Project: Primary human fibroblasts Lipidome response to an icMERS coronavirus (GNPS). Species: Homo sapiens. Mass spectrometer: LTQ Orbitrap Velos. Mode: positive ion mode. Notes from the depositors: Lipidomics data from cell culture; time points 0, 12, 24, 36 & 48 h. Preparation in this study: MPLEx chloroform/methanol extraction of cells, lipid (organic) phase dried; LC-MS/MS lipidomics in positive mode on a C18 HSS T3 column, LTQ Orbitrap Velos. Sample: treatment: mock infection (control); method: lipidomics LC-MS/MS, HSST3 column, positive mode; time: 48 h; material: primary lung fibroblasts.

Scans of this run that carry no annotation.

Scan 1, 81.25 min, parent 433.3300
127.138 115
149.023 58
208.972 53
210.958 87
275.155 214
289.203 284
293.282 68
319.024 111
320.974 999
321.982 94
322.978 684
345.200 48
415.418 134
416.441 200

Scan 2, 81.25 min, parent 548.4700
95.086 709
106.892 655
109.102 699
120.995 801
133.086 999
144.943 560
173.100 495
228.868 493
367.125 522
421.351 560
474.209 486

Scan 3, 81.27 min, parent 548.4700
376.343 95
461.317 190
463.268 112
471.419 102
475.425 582
488.489 289
489.512 218
490.497 244
512.816 100
513.613 111
529.894 166
530.572 781
531.505 999
540.107 172

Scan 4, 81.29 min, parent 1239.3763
451.829 353
661.077 220
737.867 276
927.896 391
1014.518 207
1149.959 327
1151.407 601
1154.721 315
1161.649 230
1179.331 310
1180.178 754
1207.363 228
1221.606 999
1222.528 962

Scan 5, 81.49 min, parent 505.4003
281.207 92
283.191 238
445.414 88
446.267 82
447.422 193
449.398 94
461.480 74
463.392 152
469.536 164
470.508 84
487.509 999
488.476 188
489.245 107
496.951 281

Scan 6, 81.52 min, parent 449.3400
141.116 435
142.089 330
289.187 307
290.205 481
291.208 591
308.249 158
361.410 80
387.229 62
389.251 146
391.412 207
413.434 81
431.512 999
432.478 307
433.212 149

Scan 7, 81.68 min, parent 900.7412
184.033 999
184.790 64
601.704 110
636.797 68
715.924 93
816.168 136
841.275 111
841.938 172
855.178 63
856.276 71
864.978 76
871.875 97
882.773 571
883.798 459

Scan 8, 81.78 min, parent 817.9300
184.050 962
799.889 999
800.923 934

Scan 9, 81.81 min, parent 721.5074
184.047 525
477.430 200
549.519 216
578.607 221
595.549 408
636.324 217
661.468 542
663.684 310
675.646 194
686.695 163
702.794 362
703.748 999
704.695 612
705.748 263

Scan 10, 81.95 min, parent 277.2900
132.126 395
146.150 999
203.145 50
219.256 20
221.228 24
231.264 23
235.137 46
259.248 135
260.222 42

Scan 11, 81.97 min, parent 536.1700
149.045 519
167.055 143
221.084 105
223.063 93
239.095 68
281.051 584
299.062 999
326.965 48
341.018 87
344.976 209
359.028 165
415.036 461
417.857 121
476.870 148

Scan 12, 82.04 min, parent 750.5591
184.128 89
364.275 700
366.428 107
387.292 477
390.291 510
392.395 195
609.679 92
626.709 423
690.776 217
692.697 90
707.752 140
714.254 124
732.539 999
733.688 379

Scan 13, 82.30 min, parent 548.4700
120.995 986
151.148 788
190.237 710
209.259 711
402.786 829
439.707 999
451.710 893
532.840 890

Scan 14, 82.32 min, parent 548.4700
380.349 101
399.472 93
471.575 115
475.476 831
488.400 123
489.502 114
490.543 147
491.399 104
504.744 94
520.668 106
530.586 839
531.515 999
532.562 140
540.288 95

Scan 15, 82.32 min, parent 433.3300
98.984 999
149.023 21
208.953 263
210.950 358
212.947 40
320.919 71
322.916 48

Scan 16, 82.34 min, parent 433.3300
141.148 211
209.032 83
210.997 91
275.078 386
289.193 370
307.245 109
319.038 111
320.949 999
322.068 71
322.919 748
323.922 58
373.335 60
415.371 247
416.406 145

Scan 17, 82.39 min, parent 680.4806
593.680 152
595.590 77
606.541 84
617.986 56
620.458 148
621.492 79
622.518 81
624.488 251
636.792 54
644.495 122
645.639 73
661.857 295
662.660 999
663.715 586

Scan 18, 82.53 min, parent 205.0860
106.895 125
107.087 208
109.101 148
121.101 251
131.917 110
134.846 109
135.117 230
149.132 376
157.951 115
159.116 194
163.111 262
163.149 262
187.113 223
205.086 999

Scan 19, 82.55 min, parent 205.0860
121.040 103
123.140 60
145.172 113
146.001 53
147.189 89
149.047 999
159.176 56
161.205 50
163.039 175
164.003 191
168.950 48
177.177 161
187.154 466
188.057 243

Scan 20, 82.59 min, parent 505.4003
281.144 74
283.158 184
291.262 66
319.369 84
343.083 71
417.217 97
431.364 76
445.474 227
447.318 185
459.504 136
469.468 90
487.559 999
488.432 213
497.079 269

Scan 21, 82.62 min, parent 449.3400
141.120 358
142.115 199
288.340 75
289.174 262
290.130 535
291.241 425
308.224 201
309.242 237
387.476 83
389.463 115
391.260 103
431.398 999
432.419 181
433.157 136

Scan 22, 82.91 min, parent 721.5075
184.029 509
595.478 523
597.685 343
636.662 194
660.991 342
661.719 386
662.739 203
663.650 414
685.992 366
689.506 158
702.830 472
703.746 999
704.676 520
705.636 349

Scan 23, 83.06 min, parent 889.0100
870.921 999
871.909 795

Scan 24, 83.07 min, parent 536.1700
149.045 379
167.055 122
221.084 92
223.063 93
239.094 66
281.051 587
299.062 999
341.017 79
344.976 106
359.028 153
415.036 569
417.857 88
476.870 215
503.107 124

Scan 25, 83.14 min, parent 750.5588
364.435 403
387.248 478
390.349 408
392.436 182
480.369 103
626.762 358
665.463 181
690.740 106
692.661 102
707.822 134
731.753 113
732.786 999
733.701 115
741.422 100

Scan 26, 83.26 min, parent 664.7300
352.433 92
551.425 36
552.433 110
607.520 142
608.495 999
609.189 29
629.657 31
646.838 331
647.823 204

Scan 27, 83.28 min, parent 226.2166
86.106 386
123.153 64
150.146 195
155.131 74
166.102 999
167.143 975
169.204 33
184.190 52
185.039 32
198.221 27
208.215 342
209.217 229

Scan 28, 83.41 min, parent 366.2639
151.188 69
254.308 51
265.314 49
278.313 75
279.350 91
281.775 53
306.255 157
308.354 66
309.236 47
323.264 53
324.360 118
331.268 70
348.380 999
349.332 537

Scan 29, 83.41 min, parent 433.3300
98.984 999
208.953 229
210.950 292
212.946 40
320.919 44
322.917 36

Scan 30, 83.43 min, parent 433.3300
127.109 157
141.136 162
208.945 101
210.952 161
275.151 327
289.133 332
293.264 78
307.213 97
318.966 182
320.947 999
321.951 103
322.920 762
415.343 335
416.340 118

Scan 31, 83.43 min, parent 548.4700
119.011 652
120.994 992
133.086 999
146.920 834
206.910 655
227.089 593
230.768 701
260.813 615
412.350 678
422.906 705
500.178 753
521.185 762

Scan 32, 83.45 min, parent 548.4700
361.223 100
418.344 117
419.473 84
439.457 92
471.376 278
475.530 687
488.427 184
489.409 112
490.415 180
512.596 134
513.464 155
530.487 999
531.539 970
532.529 106

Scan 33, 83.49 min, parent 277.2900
132.129 999
159.133 34
183.208 28
195.140 29
201.259 27
203.161 68
204.992 31
221.210 100
231.277 76
235.289 106
241.281 59
249.236 36
259.277 334
260.281 105

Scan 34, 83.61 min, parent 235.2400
118.123 999
179.106 59
217.158 20
217.195 33

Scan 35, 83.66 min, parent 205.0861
109.130 131
121.075 109
135.165 46
145.158 172
147.007 30
149.087 999
162.173 65
164.071 107
177.120 30
187.178 81
188.128 99

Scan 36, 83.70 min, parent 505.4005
249.239 81
281.144 113
283.152 152
343.250 88
417.208 209
443.488 88
445.347 283
447.441 162
462.779 80
469.416 114
473.404 87
487.435 999
488.422 193
497.085 297

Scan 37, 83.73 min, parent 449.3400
141.102 597
142.149 414
289.025 410
290.340 814
291.221 610
308.326 237
309.304 215
349.371 183
389.399 272
391.351 300
413.425 165
431.427 999
432.391 399
433.276 242

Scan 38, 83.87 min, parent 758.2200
149.045 118
167.055 38
184.073 999
221.084 89
225.042 60
239.094 69
281.051 156
299.061 263
341.017 98
355.070 117
359.028 158
415.036 140
429.088 89
503.106 32

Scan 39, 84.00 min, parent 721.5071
183.992 362
469.385 142
595.468 328
597.630 213
606.729 191
627.341 164
660.818 173
661.673 394
662.988 273
685.819 152
703.028 613
703.766 999
704.780 560
705.654 294

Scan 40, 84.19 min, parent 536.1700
149.045 379
167.055 109
221.084 89
223.063 87
239.095 70
281.051 559
299.061 999
341.017 78
344.976 105
359.028 154
415.036 564
417.857 92
476.870 217
503.107 112

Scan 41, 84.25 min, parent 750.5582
184.146 163
359.426 88
361.196 90
364.259 999
387.176 208
390.321 325
392.383 182
626.644 171
634.592 90
652.696 197
690.629 182
720.620 100
732.681 761
733.674 428

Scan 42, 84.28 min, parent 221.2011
137.059 6
151.123 10
160.927 14
165.054 12
175.112 6
177.049 6
179.107 7
192.162 13
193.122 5
221.201 999

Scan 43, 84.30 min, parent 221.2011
136.136 293
149.027 176
161.123 786
163.068 527
165.067 999
175.122 217
177.209 298
183.053 164
186.182 235
189.178 254
193.241 758
194.169 193
204.113 535
206.112 158

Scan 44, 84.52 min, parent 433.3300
98.984 999
208.953 225
210.950 300
212.946 33
320.919 57
322.914 39

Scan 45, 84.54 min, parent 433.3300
141.090 174
149.104 75
209.039 82
210.985 96
275.096 229
289.140 320
293.277 72
307.235 78
319.006 130
320.984 999
322.102 67
322.965 719
415.373 247
416.409 130

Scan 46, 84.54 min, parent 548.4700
95.086 705
104.020 554
120.995 835
127.877 578
133.085 999
168.136 538
168.145 604
224.180 662
231.964 559
392.651 625
543.325 688

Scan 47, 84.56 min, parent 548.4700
305.197 122
306.292 114
380.229 112
474.129 108
475.428 635
488.662 243
490.402 132
491.383 106
492.876 112
507.450 121
530.564 999
531.425 970
532.515 151
540.290 138

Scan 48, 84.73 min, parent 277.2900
132.099 365
146.099 999
151.140 28
202.992 65
219.208 21
221.134 66
235.203 48
259.119 179
260.130 26

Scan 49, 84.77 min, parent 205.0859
97.085 107
121.085 49
131.137 21
145.033 78
147.167 59
149.147 999
149.891 71
152.143 77
164.096 159
171.221 46
187.174 364

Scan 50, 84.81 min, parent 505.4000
283.098 105
343.192 57
387.436 61
417.260 88
421.052 65
445.253 169
447.447 116
449.516 58
459.533 79
461.500 70
469.411 124
487.503 999
488.480 127
496.938 76

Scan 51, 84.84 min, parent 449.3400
141.167 373
143.153 65
289.203 227
290.199 450
291.204 663
307.320 79
308.240 97
309.239 253
389.256 165
391.276 221
413.413 160
431.381 999
432.504 223
433.236 111

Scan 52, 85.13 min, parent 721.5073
184.054 320
580.727 143
589.651 161
595.487 316
647.523 228
661.637 401
662.551 165
663.640 195
685.975 167
686.721 200
702.752 445
703.803 999
704.732 519
705.712 338

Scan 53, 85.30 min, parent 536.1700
149.045 412
167.055 118
221.084 97
223.063 104
239.095 64
281.051 583
299.062 999
341.017 81
344.976 107
359.028 154
415.036 588
417.857 93
476.870 233
503.107 132

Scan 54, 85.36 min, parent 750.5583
359.364 88
361.235 100
364.336 498
387.102 384
390.423 207
392.431 351
609.766 94
626.691 411
662.719 118
663.502 96
690.607 108
692.667 158
732.702 999
733.683 191

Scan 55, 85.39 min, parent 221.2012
137.060 6
151.123 8
160.927 11
165.055 9
175.112 8
179.107 8
192.161 9
193.122 6
221.201 999

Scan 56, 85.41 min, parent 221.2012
109.062 61
136.084 57
159.176 50
161.085 94
161.989 65
163.190 111
165.083 268
175.157 194
177.141 108
178.151 55
179.178 59
193.128 235
194.079 50
203.165 999

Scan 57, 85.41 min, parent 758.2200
149.045 114
167.055 37
184.073 999
221.084 81
225.043 65
239.094 56
281.051 162
299.061 273
341.017 83
355.070 138
359.028 167
415.036 148
429.088 79
503.106 46

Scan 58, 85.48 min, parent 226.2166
100.098 272
122.086 36
141.101 242
150.149 193
155.174 40
166.112 999
167.189 885
168.207 44
169.177 30
180.191 33
184.233 50
185.182 24
208.185 271
209.164 111

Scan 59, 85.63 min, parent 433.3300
98.984 999
208.953 227
210.950 292
212.947 30
320.918 42
322.916 34

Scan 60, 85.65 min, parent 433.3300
127.067 174
141.021 163
208.979 79
210.965 123
275.052 332
289.119 301
293.278 99
307.282 87
318.953 159
320.925 999
322.930 746
375.236 89
415.422 253
416.321 135

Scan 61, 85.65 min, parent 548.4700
97.052 317
120.927 340
120.994 402
122.904 308
124.115 358
133.086 999
326.384 357
332.337 331
338.743 340
361.742 312
490.337 557

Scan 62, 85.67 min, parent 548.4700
305.203 77
380.285 105
463.211 80
471.113 84
475.386 609
485.469 74
489.399 136
490.459 166
492.581 99
513.484 98
530.451 703
531.469 999
532.640 87
539.825 121

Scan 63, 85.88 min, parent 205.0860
109.096 140
121.126 156
133.029 80
147.843 306
149.143 999
150.991 117
164.016 381
187.126 942
188.190 287

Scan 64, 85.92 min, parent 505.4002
281.075 147
283.138 205
371.015 82
417.144 135
431.361 168
445.308 268
447.360 117
459.405 80
462.171 74
469.400 165
487.529 999
488.546 285
496.218 73
497.243 332

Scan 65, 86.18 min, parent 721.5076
106.894 32
120.854 31
144.183 29
184.073 999
185.076 105
220.214 36
300.049 32
361.333 34
403.020 28
469.193 41
484.284 29
499.608 28
510.581 31
678.394 29

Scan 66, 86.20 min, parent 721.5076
575.599 127
580.680 125
589.734 192
595.398 290
597.729 211
636.369 193
647.607 188
661.486 653
662.772 275
685.650 139
686.732 127
703.701 999
704.828 342
705.556 213

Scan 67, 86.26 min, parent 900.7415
183.983 999
603.710 111
715.728 85
815.682 166
816.466 66
838.245 67
839.177 87
840.918 400
841.746 231
842.751 129
843.679 85
858.657 108
882.875 718
883.844 500

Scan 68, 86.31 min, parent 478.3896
95.085 30
102.128 39
106.894 29
107.967 29
109.101 34
167.993 75
263.901 86
281.911 42
304.904 135
322.914 353
360.838 328
418.855 36
419.852 999
478.392 40

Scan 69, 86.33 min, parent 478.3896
371.192 93
380.435 103
391.289 182
393.218 151
401.194 108
418.418 122
419.217 242
420.393 184
432.383 87
459.521 321
460.425 999
461.306 849
462.287 88
470.143 155

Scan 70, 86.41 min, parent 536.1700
149.045 375
167.055 129
221.084 91
223.063 86
239.094 54
281.051 582
299.061 999
341.017 74
344.976 110
359.028 163
415.036 556
417.857 81
476.870 226
503.107 127

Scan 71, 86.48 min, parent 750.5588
364.414 952
387.252 524
392.369 204
626.800 558
663.762 170
690.700 309
691.798 251
692.666 176
705.661 194
707.652 268
715.524 218
732.625 999
733.594 504
743.044 293

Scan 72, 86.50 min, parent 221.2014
151.123 8
160.926 14
165.054 9
175.111 5
179.107 8
192.161 11
193.122 6
221.201 999

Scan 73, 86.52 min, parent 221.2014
118.155 48
123.136 74
150.171 45
151.134 46
161.016 209
163.177 100
164.032 39
165.123 184
166.043 37
175.182 57
177.217 111
179.198 190
185.089 62
203.210 999

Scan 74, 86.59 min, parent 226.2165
99.127 35
122.114 27
136.136 25
138.181 32
141.103 293
150.122 254
155.095 51
166.110 999
181.225 29
184.231 65
191.874 39
198.116 40
208.159 285
209.225 152

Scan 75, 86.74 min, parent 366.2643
223.238 59
238.198 69
239.223 119
240.173 63
281.194 96
306.032 404
306.998 138
309.196 80
321.379 138
322.302 87
324.258 190
330.400 107
348.308 999
349.324 397

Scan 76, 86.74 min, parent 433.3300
98.984 999
208.953 222
210.950 308
212.946 38
320.918 44
322.916 24

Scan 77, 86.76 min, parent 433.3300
127.160 144
141.102 147
210.927 117
275.026 295
289.227 286
293.225 97
318.942 123
321.001 999
321.892 78
322.903 907
323.973 78
415.370 270
416.380 222
433.334 260

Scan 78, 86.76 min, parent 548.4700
96.960 695
120.994 934
146.083 616
206.254 635
222.747 794
427.230 765
511.390 791
548.469 999

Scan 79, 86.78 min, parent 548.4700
361.330 86
362.253 101
448.487 85
458.289 76
463.469 72
471.440 156
475.471 477
489.473 133
490.490 255
512.689 78
513.428 251
530.479 999
531.441 873
540.238 102

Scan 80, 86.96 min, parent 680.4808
533.410 104
593.851 152
595.142 254
617.516 120
619.262 113
620.823 219
622.391 195
623.631 119
624.516 473
644.662 104
645.586 201
662.032 409
662.636 999
663.578 898

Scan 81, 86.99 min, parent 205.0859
95.089 83
135.128 229
143.188 83
144.101 45
145.048 91
147.152 79
149.067 999
159.178 122
161.138 84
163.144 181
164.048 106
187.238 645
188.127 161
195.015 117

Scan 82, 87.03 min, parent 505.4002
281.067 136
283.168 94
329.358 55
417.249 155
431.266 54
445.493 166
446.429 77
447.311 56
463.476 70
469.442 74
477.502 61
487.470 999
488.398 147
497.002 301

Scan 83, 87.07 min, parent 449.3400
141.100 365
142.138 310
289.200 264
290.219 516
291.265 705
308.355 130
309.292 135
361.262 86
389.318 225
391.447 144
408.273 79
431.422 999
432.384 189
433.268 219

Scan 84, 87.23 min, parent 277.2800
132.128 374
132.922 23
146.101 999
146.875 38
203.210 66
217.227 24
221.147 81
233.200 21
235.247 54
259.316 140
260.189 31

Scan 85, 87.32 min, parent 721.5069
184.171 302
595.535 576
633.758 142
636.365 234
643.661 158
647.605 150
661.672 544
663.772 243
685.923 210
686.659 190
702.909 164
703.639 999
704.760 619
705.725 409

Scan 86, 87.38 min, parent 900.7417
184.080 999
603.664 156
636.723 101
715.710 113
813.674 124
815.665 151
838.656 152
839.998 123
841.027 482
841.823 238
842.987 142
855.151 100
882.689 740
883.781 468

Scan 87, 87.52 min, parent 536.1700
149.045 393
167.055 122
221.084 93
223.063 97
239.095 64
281.051 576
299.062 999
341.017 85
344.976 107
359.028 164
415.036 576
417.857 93
476.870 232
503.107 132

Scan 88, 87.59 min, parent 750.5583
359.283 150
364.279 715
387.174 297
390.412 291
392.324 280
534.615 168
626.787 390
663.698 232
665.505 137
690.598 389
691.763 192
720.506 130
732.654 999
733.722 284

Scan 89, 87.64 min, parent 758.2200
149.045 115
167.055 32
184.073 999
221.084 88
225.043 67
239.095 48
281.051 147
299.061 268
341.017 75
355.070 132
359.028 164
415.036 154
429.088 88
503.107 33

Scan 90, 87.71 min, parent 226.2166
86.097 289
100.140 195
122.144 21
150.122 208
155.132 21
165.171 41
166.107 999
167.147 698
167.984 80
180.174 28
184.204 48
190.203 21
192.210 25
209.243 82

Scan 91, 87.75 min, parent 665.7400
338.378 10
352.393 191
353.397 81
356.388 23
357.391 9
646.721 68
647.725 70
665.736 999
